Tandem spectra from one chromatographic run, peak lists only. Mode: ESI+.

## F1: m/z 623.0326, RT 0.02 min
strong (>30%): 477.9892 540.0068 558.0196 623.0320
medium (5-30%): 289.9424 329.9583 331.9521 351.9629 353.9565 393.9702 395.9695 413.9746 415.9725 455.9882 475.9933 541.0125
weak (<5%): 125.9914 287.9471 290.9242 291.9398 373.9673 457.9769 476.9914 478.9810 559.0176

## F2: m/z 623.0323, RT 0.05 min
strong (>30%): 477.9868 540.0052 623.0328
medium (5-30%): 287.9490 289.9458 331.9552 351.9612 353.9519 393.9688 413.9756 415.9725 455.9851 457.9845 475.9912 541.0041 558.0136
weak (<5%): 269.9382 290.9268 291.9400 309.9467 311.9443 329.9559 333.9548 349.9681 373.9650 395.9574 559.0157

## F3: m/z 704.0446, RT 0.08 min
strong (>30%): 644.0134
medium (5-30%): 355.0570 583.0408 601.9990 602.0355 643.9025 644.9963 646.0257

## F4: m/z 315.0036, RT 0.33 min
strong (>30%): 135.0036
medium (5-30%): 124.0912 134.9537 136.0060 142.9880 162.0474 180.0441 184.9770 296.0756

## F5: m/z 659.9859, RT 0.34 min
strong (>30%): 135.0052 150.9789
medium (5-30%): 136.0091 169.9844 184.9785 185.9671 196.8653 203.0329 204.0629 242.9299 247.0125 282.0530 286.0228 296.9985 304.9806 306.9706 312.9669 314.9951 320.9483 322.9554 323.9638 330.9656 344.9780 359.0215 374.9865 375.0191 426.1301 434.0306

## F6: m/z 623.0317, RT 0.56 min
strong (>30%): 475.9916 477.9896 540.0053 623.0292
medium (5-30%): 287.9558 289.9380 331.9536 351.9620 393.9712 413.9720 415.9715 455.9870 457.9861 478.9825 541.0096 558.0162
weak (<5%): 125.9915 269.9401 290.9244 311.9485 329.9605 333.9517 352.9370 373.9612 395.9717 416.9631 494.0099 602.0251

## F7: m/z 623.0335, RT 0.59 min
strong (>30%): 477.9891 540.0067 558.0177 623.0328
medium (5-30%): 331.9533 333.9474 351.9566 353.9573 393.9729 395.9641 413.9688 415.9690 455.9899 457.9784 475.9908 478.9772 541.0081
weak (<5%): 125.9938 247.9347 269.9386 289.9413 291.9408 309.9492 354.9322 411.9764 494.0066 496.0057 559.0286

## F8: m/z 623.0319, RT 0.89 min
strong (>30%): 477.9867 540.0067 558.0168 623.0311
medium (5-30%): 289.9449 290.9274 331.9541 333.9467 351.9587 353.9563 373.9692 393.9692 395.9677 413.9770 415.9722 455.9837 457.9831 475.9923 478.9879 541.0107
weak (<5%): 125.9906 269.9378 287.9494 291.9351 311.9484 329.9591 371.9718 559.0151

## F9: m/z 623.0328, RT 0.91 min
strong (>30%): 477.9886 540.0062 558.0172 623.0334
medium (5-30%): 287.9475 289.9467 329.9606 331.9522 351.9594 353.9533 393.9689 395.9649 413.9784 415.9716 455.9896 457.9845 475.9938 478.9817 541.0094
weak (<5%): 204.9754 269.9372 290.9274 291.9396 311.9520 333.9493 352.9469 373.9620 391.9711

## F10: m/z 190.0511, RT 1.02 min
strong (>30%): 162.0560
medium (5-30%): 116.0519 144.0451 163.0557
weak (<5%): 117.0556 128.0496 134.0619 161.0717

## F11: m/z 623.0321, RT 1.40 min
strong (>30%): 477.9903 540.0066 558.0180 623.0334
medium (5-30%): 269.9349 287.9510 289.9441 290.9314 331.9538 351.9588 393.9698 413.9748 415.9728 455.9877 457.9788 475.9936 541.0107
weak (<5%): 125.9935 291.9372 352.9431 353.9557 373.9606 395.9680 478.9886 494.0062 559.0204

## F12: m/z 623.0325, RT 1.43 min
strong (>30%): 477.9882 540.0065 558.0151 623.0334
medium (5-30%): 287.9488 289.9446 290.9274 331.9552 351.9605 373.9629 393.9704 413.9793 415.9707 455.9863 457.9828 475.9938 541.0066
weak (<5%): 125.9945 269.9416 291.9348 311.9493 329.9586 333.9493 353.9579 395.9651 478.9916 539.8740 559.0148

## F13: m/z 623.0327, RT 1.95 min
strong (>30%): 477.9890 540.0062 558.0175 623.0322
medium (5-30%): 125.9943 287.9494 289.9448 331.9548 351.9630 353.9518 393.9709 395.9647 413.9778 415.9724 455.9883 457.9833 475.9928 478.9764 541.0125 559.0191
weak (<5%): 269.9373 290.9270 291.9380 329.9588 352.9514 373.9652 416.9619 602.0188

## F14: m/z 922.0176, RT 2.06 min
strong (>30%): 922.0116
weak (<5%): 237.9768 286.9829 301.1442 304.0917 424.1736 441.1116 677.9412

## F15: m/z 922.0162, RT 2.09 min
strong (>30%): 922.0143
medium (5-30%): 789.9896
weak (<5%): 321.9376 439.0463 461.0154 510.9809 520.9912 789.9462

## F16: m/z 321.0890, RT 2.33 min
strong (>30%): 143.0755
medium (5-30%): 144.0787 160.0768 192.0496
weak (<5%): 128.0564 142.0701

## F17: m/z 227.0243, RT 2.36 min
strong (>30%): 138.0334 163.0787 182.0574 192.9817 193.9861 210.9951 227.0280
medium (5-30%): 124.9590

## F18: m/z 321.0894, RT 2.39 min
strong (>30%): 143.0752
medium (5-30%): 144.0795 160.0779 192.0509
weak (<5%): 142.0699

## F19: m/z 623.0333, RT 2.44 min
strong (>30%): 477.9888 540.0068 623.0307
medium (5-30%): 125.9924 289.9413 290.9290 331.9536 351.9549 353.9498 393.9695 413.9772 415.9714 455.9865 457.9846 475.9926 541.0098 558.0178
weak (<5%): 204.9766 269.9341 287.9469 291.9362 329.9554 349.9681 352.9465 371.9680 391.9719 456.9967 559.0131

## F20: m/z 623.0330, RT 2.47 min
strong (>30%): 477.9874 540.0031 558.0174 623.0313
medium (5-30%): 287.9482 289.9401 331.9553 351.9601 353.9563 393.9689 413.9775 415.9746 455.9883 457.9857 475.9932 478.9874 541.0114
weak (<5%): 125.9913 269.9352 290.9315 311.9474 329.9495 333.9435 352.9485 373.9630 391.9712 395.9667 559.0136

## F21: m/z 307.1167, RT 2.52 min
strong (>30%): 174.0389 176.0561
medium (5-30%): 107.0869 108.0378 121.0309 131.0662 142.0680 143.0753 160.0773 161.0786 175.0407 176.0075 177.0609 178.0478 228.0388 245.1274 248.0994 261.1009 263.0901 264.0446 274.0889 305.0831
weak (<5%): 130.0537 170.0886

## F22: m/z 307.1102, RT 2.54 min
strong (>30%): 160.0771 174.0401 176.0548
medium (5-30%): 142.0679 143.0745 161.0808 175.0414 177.0573 178.0485 228.0457 263.0865 305.0935
weak (<5%): 121.0285 130.0157 140.0462 142.0163 143.0095 161.0633 184.0694 198.0484 200.0569 204.0475 227.0659 241.1133 246.1112 259.9626 264.0944 265.0781

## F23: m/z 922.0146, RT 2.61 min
strong (>30%): 301.0745 922.0137
medium (5-30%): 302.0734
weak (<5%): 279.0930 323.0555 414.0612 597.2401 789.9999

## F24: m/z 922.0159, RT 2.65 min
strong (>30%): 301.0701 922.0167
medium (5-30%): 302.0734 303.0695
weak (<5%): 140.0721 226.0017 226.0282 301.1514 302.0416 400.1617 562.9718 652.1342

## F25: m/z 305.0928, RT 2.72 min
strong (>30%): 174.0384 176.0540
medium (5-30%): 112.0434 130.0542 142.0682 143.0751 160.0774 161.0829 176.0080 177.0549 263.0810
weak (<5%): 115.0606 120.0475 136.0425 144.0538 146.0593 160.0453 175.0412 178.0529 197.0785 213.0818 228.0297 229.0507 241.0983 246.0597 251.9985 264.0867 288.9711

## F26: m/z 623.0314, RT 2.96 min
strong (>30%): 477.9886 540.0066 558.0177 623.0315
medium (5-30%): 289.9438 331.9516 333.9463 351.9600 393.9713 413.9783 415.9719 455.9864 457.9805 475.9919 541.0082
weak (<5%): 269.9376 287.9499 291.9435 311.9443 329.9537 353.9549 373.9646 391.9732 395.9689 416.9608 456.9818 476.9974 478.9733

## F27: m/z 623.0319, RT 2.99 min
strong (>30%): 477.9873 540.0045 558.0172 623.0312
medium (5-30%): 289.9449 291.9404 331.9543 351.9596 393.9674 413.9787 415.9715 455.9896 457.9832 475.9929 541.0081
weak (<5%): 125.9949 287.9456 290.9267 292.9249 329.9595 333.9467 349.9647 352.9418 353.9558 373.9644 395.9702 478.9929 559.0193

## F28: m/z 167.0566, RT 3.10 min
strong (>30%): 133.0186 151.0261
medium (5-30%): 114.9794 115.0035 132.9891 134.0175 135.0119 149.0483 152.0274 153.0020 153.0253 156.9906 167.0575
weak (<5%): 121.9040 150.0446 150.9396 152.0076 155.9874

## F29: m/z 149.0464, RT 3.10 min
strong (>30%): 115.0037 133.0155
medium (5-30%): 102.9691 103.0602 107.0565 107.0764 116.0071 134.0187 135.0137 138.9827

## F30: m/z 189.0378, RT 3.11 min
strong (>30%): 169.0361
medium (5-30%): 133.0144 151.0260 167.0577 170.0366
weak (<5%): 149.0280 149.0484 168.0543

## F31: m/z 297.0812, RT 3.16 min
strong (>30%): 225.0408 267.0005 283.0293 284.0289
medium (5-30%): 223.0317 226.0389 227.0260 247.0175 265.0188 266.0188 267.9976 269.0025 281.0498 285.0028 285.0281
weak (<5%): 137.0542 164.0663 171.1292 203.1107 207.0347 229.0116 231.0085 248.9702 249.0034 264.9751 266.9419 282.0488 283.9448

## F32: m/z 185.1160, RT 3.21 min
strong (>30%): 169.0371
medium (5-30%): 133.0137 149.0458 151.0245 167.0518 168.0582 168.9813 170.0383 171.0258
weak (<5%): 150.9903 169.9899 175.9745

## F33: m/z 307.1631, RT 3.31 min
strong (>30%): 136.0753 138.0935 164.0706
medium (5-30%): 105.0403 107.0567 107.0893 131.0825 139.0931 151.1154 157.0693 165.0669 170.0781 182.0863 188.1110 191.1494 192.0249 199.1539 201.0820 217.1461 227.1469 229.0946 229.1239 247.0622 252.9248 258.9735 264.0778 274.0861 305.1575

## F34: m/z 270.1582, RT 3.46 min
strong (>30%): 270.1616
medium (5-30%): 196.1152 212.0822 226.0959 229.1147 253.1074 253.1302 255.1431 268.1479
weak (<5%): 105.0697 130.0467 145.1007 148.0455 159.0597 162.1061 165.0554 176.1178 181.0943 182.0910 183.1134 198.1385 201.0462 201.0887 204.1146 216.1187 224.1238 228.1172 254.1051

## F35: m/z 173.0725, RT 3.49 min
strong (>30%): 128.0510 146.0611
medium (5-30%): 122.0233 129.0523 147.0661 150.0147
weak (<5%): 131.0882 171.0444

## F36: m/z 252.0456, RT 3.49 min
strong (>30%): 227.0344 231.0100
medium (5-30%): 191.0196 194.9928 212.9994 228.0383 229.0251 230.0312 232.0099 232.9952 245.0499 248.9595 249.0171
weak (<5%): 105.0793 109.0740 147.1221 167.1513 173.0920 194.0986 195.0240 211.0191 212.1470 223.0950 225.0510 230.9353 231.9566 247.0271 250.0567

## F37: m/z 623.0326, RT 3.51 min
strong (>30%): 477.9889 540.0055 558.0155 623.0310
medium (5-30%): 289.9399 290.9287 331.9527 351.9604 353.9529 393.9704 395.9687 413.9746 415.9722 455.9872 457.9847 475.9919 478.9955 541.0074
weak (<5%): 125.9942 269.9359 287.9505 291.9361 309.9534 329.9576 333.9503 373.9643 391.9742 493.9985

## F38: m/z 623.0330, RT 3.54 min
strong (>30%): 477.9893 540.0070 558.0174 623.0320
medium (5-30%): 289.9458 331.9520 351.9589 393.9705 413.9764 415.9738 455.9866 457.9888 475.9931 478.9859 541.0056
weak (<5%): 125.9934 269.9372 287.9515 290.9279 309.9506 329.9603 333.9497 352.9486 353.9511 373.9644 391.9748 395.9639 559.0239

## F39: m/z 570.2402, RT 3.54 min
strong (>30%): 570.2406
medium (5-30%): 552.2268
weak (<5%): 151.1097 157.1051 184.0830 289.1290 298.1262 313.1425 329.0980 364.0097 373.1718 425.2153 452.0647 498.1960 499.1963 514.1431 516.1472 516.2149 518.2184 532.2170 534.2051 536.2231 541.2338 550.2133 553.1866 553.2343 554.2443 568.2278

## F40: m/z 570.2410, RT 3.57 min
strong (>30%): 570.2371
medium (5-30%): 362.1008 449.1852 536.1632 550.2162 552.2216 568.2169
weak (<5%): 133.1027 187.1506 211.0986 241.1813 299.1252 365.1905 376.1118 377.1847 381.1791 392.1312 406.1906 411.2243 425.1743 453.1744 455.2481 467.2351 497.2331 516.2177 534.2302 542.2162 553.2371

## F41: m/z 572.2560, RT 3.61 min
strong (>30%): 552.2378 554.2449 570.2315
medium (5-30%): 122.1080 133.0982 135.1193 173.1309 184.0779 351.1055 369.1618 385.1742 401.2047 405.2012 407.0643 480.4984 500.2024 516.1572 516.2000 516.2330 518.1790 518.2324 534.2091 535.2190 542.1957 545.1937 553.2460 556.2339 569.2092

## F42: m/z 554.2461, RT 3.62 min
strong (>30%): 554.2451
medium (5-30%): 516.2170 518.2254 519.2333 534.2212 536.2430 537.2348 552.2388
weak (<5%): 148.0014 229.1933 353.1976 387.1707 411.1984 423.1961 440.1161 465.1584 467.1548 493.2154 498.1455 500.2120 501.2176 511.1883 518.0986 520.2395 525.1787 527.2080 535.2357 538.2266

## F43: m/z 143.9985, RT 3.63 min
strong (>30%): 105.0813 114.9534 132.9482

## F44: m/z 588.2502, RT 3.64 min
strong (>30%): 570.2403 588.2500
medium (5-30%): 105.0760 229.1970 287.1039 365.1610 383.2064 385.2121 411.2612 437.2180 439.1823 453.1769 454.7607 469.1935 471.1864 514.1833 532.1711 532.2143 534.1860 550.1832 550.2177 551.2161 568.2023 568.2459 571.2372 572.2503 586.1890 586.2267

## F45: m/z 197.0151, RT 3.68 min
strong (>30%): 97.0351 110.0675 120.0799 132.9624 137.0331 142.0705 145.9505 148.0833 149.0898 152.0449 154.9776 156.0361 161.9802 170.9407 173.0127 180.9614 180.9836 187.9768 188.9991 192.9962 195.0229

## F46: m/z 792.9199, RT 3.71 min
strong (>30%): 462.2650 480.2758
medium (5-30%): 337.2518 463.2687 464.2637 481.2768 498.2871 500.2125 518.2266 554.2455
weak (<5%): 319.2431 338.2542 482.2766 499.2905 501.2158 516.2991

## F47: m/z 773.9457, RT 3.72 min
strong (>30%): 462.2655 480.2759
medium (5-30%): 337.2512 463.2690 464.2666 481.2789 498.2863 499.2897 516.2966
weak (<5%): 319.2411 338.2543 482.2783 500.2871 517.3000

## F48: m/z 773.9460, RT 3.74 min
strong (>30%): 462.2657 480.2759 498.2867
medium (5-30%): 337.2514 463.2692 464.2671 481.2797 499.2901 516.2972
weak (<5%): 319.2407 338.2549 482.2796 500.2888 517.3031

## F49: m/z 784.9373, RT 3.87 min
strong (>30%): 462.2668 480.2758 538.2809
medium (5-30%): 337.2520 413.2672 463.2683 464.2715 481.2730 484.2412 498.2870 499.2902 502.2584 516.3001 520.2687 521.2679 539.2808 540.2740
weak (<5%): 147.9999 227.1433 319.2370 320.2447 338.2580 395.2563 482.2854 500.2932 503.2700 522.2445 522.2797

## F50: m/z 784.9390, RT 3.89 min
strong (>30%): 462.2653 480.2732 538.2802 539.2819
medium (5-30%): 337.2523 338.2571 413.2609 463.2702 464.2621 481.2752 498.2872 499.2925 502.2596 516.2947 520.2681 521.2713 540.2831
weak (<5%): 319.2403 337.2120 395.2575 414.2644 465.2766 482.2739 484.2401 500.2827 503.2669 517.3058 541.2846

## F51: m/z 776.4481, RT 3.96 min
strong (>30%): 462.2654 463.2688 480.2758
medium (5-30%): 337.2506 464.2670 481.2790 498.2864 499.2900 516.2980
weak (<5%): 319.2411 338.2538 482.2771 500.2874 517.3019

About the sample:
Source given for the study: animalia
Mass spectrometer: maXis
Preparation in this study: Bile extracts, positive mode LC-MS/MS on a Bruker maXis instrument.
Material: bile
Method: positive mode LC-MS/MS, maXis
Data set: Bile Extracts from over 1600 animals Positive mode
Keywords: Bile Acids, Animals, Bile Salts
MassIVE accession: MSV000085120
